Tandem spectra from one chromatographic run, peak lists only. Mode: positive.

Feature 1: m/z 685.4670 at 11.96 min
strong (>30%): 683.7634 682.8982 681.8911
medium (5-30%): 683.9023 682.7594 431.1256 227.0576
weak (<5%): 683.0767 677.5105 569.6373 515.9861 504.5640 380.1166 205.2544

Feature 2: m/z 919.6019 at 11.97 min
strong (>30%): 832.9482 592.5474 591.5421
medium (5-30%): 918.0048 901.9819 678.6230 677.6204 607.5501 531.5012 503.4826 499.1409 487.4420 257.2217 227.0653

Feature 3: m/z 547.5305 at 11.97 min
strong (>30%): 545.6313 544.8120 533.8418 503.7371 503.5093 483.4156 482.4750 428.0901 377.3275 346.1804 312.0802 303.2911 259.1480 227.0571

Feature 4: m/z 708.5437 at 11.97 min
strong (>30%): 664.7737 663.7714 607.6847 552.5956 551.5947 496.5060 495.5036 439.4167
medium (5-30%): 665.7839 609.6863 608.6957 495.8154 440.4171 431.1228

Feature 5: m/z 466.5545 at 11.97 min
strong (>30%): 464.5238 464.0024 442.3597 429.2070 427.4437 397.4141 378.1516 275.2971 266.0848 241.2215 234.0072 227.0629 160.1683 159.0365

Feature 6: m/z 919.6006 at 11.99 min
strong (>30%): 677.6331 592.5480 591.5469
medium (5-30%): 918.0190 902.9826 901.9771 833.9562 832.9489 678.6289 659.6083 531.5004 504.4856 503.4866 257.2223

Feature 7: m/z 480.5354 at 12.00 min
strong (>30%): 478.5429 477.6964 476.4510 446.9986 441.5112 416.3058 401.1734 367.1114 325.3108 305.3124 301.2872 227.0615 217.0413 190.0927

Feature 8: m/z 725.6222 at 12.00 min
strong (>30%): 686.7714 685.7665
medium (5-30%): 687.7725
weak (<5%): 688.7755

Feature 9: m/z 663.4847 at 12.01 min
strong (>30%): 661.7658 607.6874 495.5000 440.4119 439.4113
medium (5-30%): 608.6848 552.5922 496.5040 493.6949 457.0502 363.1021 227.0633 159.0382 147.1851

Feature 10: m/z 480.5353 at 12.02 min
strong (>30%): 478.7351 478.6942 478.5213 478.2529 463.4521 413.4791 389.3709 375.3538 353.2273 343.3008 323.3279 227.0643 176.0296 167.1716

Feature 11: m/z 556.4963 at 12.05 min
strong (>30%): 553.6344 510.7348 495.7278 493.6933 489.1522 477.7020 445.0887 363.3213 319.3626 290.3508 285.2075 266.1003 217.0232 148.1913

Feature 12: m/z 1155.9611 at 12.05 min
strong (>30%): 686.7709 685.7651 495.8036 494.8029 493.6961
medium (5-30%): 771.2289 687.7753 499.1394 494.6993 431.1284 393.3558 363.3213 227.0605 159.0412

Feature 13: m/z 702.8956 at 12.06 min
strong (>30%): 663.7716 567.1595 495.5026 431.1198 227.0585
medium (5-30%): 700.9326 699.3206 607.6799 551.5974 499.1371 439.4114 363.1001 295.0807 159.0390

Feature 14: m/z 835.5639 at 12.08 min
strong (>30%): 227.0608 173.1608
medium (5-30%): 823.3179 685.7595 635.1707 576.7516 567.1628 499.1554 499.1216 456.4707 431.1167 363.1023 159.1692 159.0412

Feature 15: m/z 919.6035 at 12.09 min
strong (>30%): 592.5485 591.5444
medium (5-30%): 678.6257 677.6238 660.6045 659.6022 593.5505 559.5016 532.4969 531.4940 503.4861 476.4824 257.2227
weak (<5%): 504.4900

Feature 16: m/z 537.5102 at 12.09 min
strong (>30%): 535.7249
medium (5-30%): 535.5806 534.8113 517.7256 363.9664
weak (<5%): 502.0259 464.7549 454.0048 337.0892 320.9119 283.2406 267.0876 159.0411 107.1357

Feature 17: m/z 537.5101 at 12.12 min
strong (>30%): 535.7260
medium (5-30%): 535.5829 499.7402 429.0862 352.9684 266.0902 159.0436
weak (<5%): 499.7090 391.7975 380.0575 358.7139 337.0788 269.0922 243.2347

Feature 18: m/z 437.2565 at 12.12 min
strong (>30%): 435.4165 434.4811 410.4074 392.3414 375.3413 356.3575 321.0081 204.1828 189.0176 185.9782 184.9805 139.1769

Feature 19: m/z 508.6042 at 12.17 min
strong (>30%): 506.7711 506.0888 505.5739 467.7191 466.7717 466.7229 460.4623 437.4515 427.3891 375.0137 373.3309 312.2377 307.0846 139.1699

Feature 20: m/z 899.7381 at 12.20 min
strong (>30%): 886.9820 885.9785 825.9250
medium (5-30%): 887.9913 857.9612 853.9343 826.9348 592.5464 591.5447 559.4948 531.4923 520.4969 505.4715 503.4842

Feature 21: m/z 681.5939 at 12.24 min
strong (>30%): 550.7482 549.7465 227.0608
medium (5-30%): 679.7794 678.8661 678.7380 613.6371 599.2126 545.6346 482.2033 431.1246 379.0885 173.1571 137.1600

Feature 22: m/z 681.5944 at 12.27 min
strong (>30%): 679.9736 678.7657 617.6759 549.7463 547.7574 497.5808 363.0928 325.1381 293.3133 259.2632 227.2203 227.0580 136.1780 135.0675

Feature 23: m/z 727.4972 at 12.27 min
strong (>30%): 725.9399 686.7662 685.7630
medium (5-30%): 724.9089 723.9271 687.7661 661.8436 592.7839 591.7898 431.1201 252.9980 201.2582 172.1841 159.0405

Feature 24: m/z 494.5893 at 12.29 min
strong (>30%): 227.0605
medium (5-30%): 492.5291 159.0387

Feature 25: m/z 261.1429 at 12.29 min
strong (>30%): 259.2325 219.8448 217.2433 168.8719 129.8710

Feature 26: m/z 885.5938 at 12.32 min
strong (>30%): 494.8076 227.0575
medium (5-30%): 882.9533 825.9211 816.9206 810.9370 797.9337 707.5693 682.8007 575.5434 517.4929 459.4496 325.2136 187.1098

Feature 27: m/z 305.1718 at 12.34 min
strong (>30%): 303.2848 303.2467 291.1905 239.9714 238.2168 237.1059 235.2366 135.1187

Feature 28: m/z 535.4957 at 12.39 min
strong (>30%): 533.4659 533.3864 532.8240 519.4819 506.5470 465.2254 451.7928 403.3570 265.9612 265.1211 263.2610 250.2567 226.9515 158.9663

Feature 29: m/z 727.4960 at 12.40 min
strong (>30%): 725.5994 686.4314 685.4316 362.9255
medium (5-30%): 725.3732 720.8134 681.6113 657.3602 591.4822 539.2798 465.2211 346.1602 235.9587 156.9885

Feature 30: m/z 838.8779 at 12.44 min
strong (>30%): 703.0317 567.0242 363.0139 227.0051 159.0025
medium (5-30%): 772.6893 771.6608 771.0989 565.9705 434.2311 431.0143 380.3080 295.0038 228.0076

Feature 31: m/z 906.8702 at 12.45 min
strong (>30%): 904.7803 903.7783 771.0368 227.0052
medium (5-30%): 902.8075 839.0459 772.0425 703.0295 635.0273 567.0234 499.0146 363.0098 266.0253 159.0005

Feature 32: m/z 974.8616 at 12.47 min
strong (>30%): 839.0378 703.0394 431.0163 363.0111 227.0043
medium (5-30%): 972.0065 938.7883 907.0464 771.0360 567.0171 499.0255 295.0054 228.0117 159.0011

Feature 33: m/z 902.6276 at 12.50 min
strong (>30%): 635.1912 227.0599
medium (5-30%): 880.9631 703.2009 624.5956 623.5850 622.5659 567.1608 522.8505 499.1331 431.1248 363.0994 295.0762 159.0371

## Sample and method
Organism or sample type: Cyanobacteria
Instrument: maXis
Preparation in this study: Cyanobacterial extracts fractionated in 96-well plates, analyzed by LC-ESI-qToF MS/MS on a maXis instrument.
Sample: method: LC-ESI-qToF MS/MS, maXis
Project: Cyanobacteria
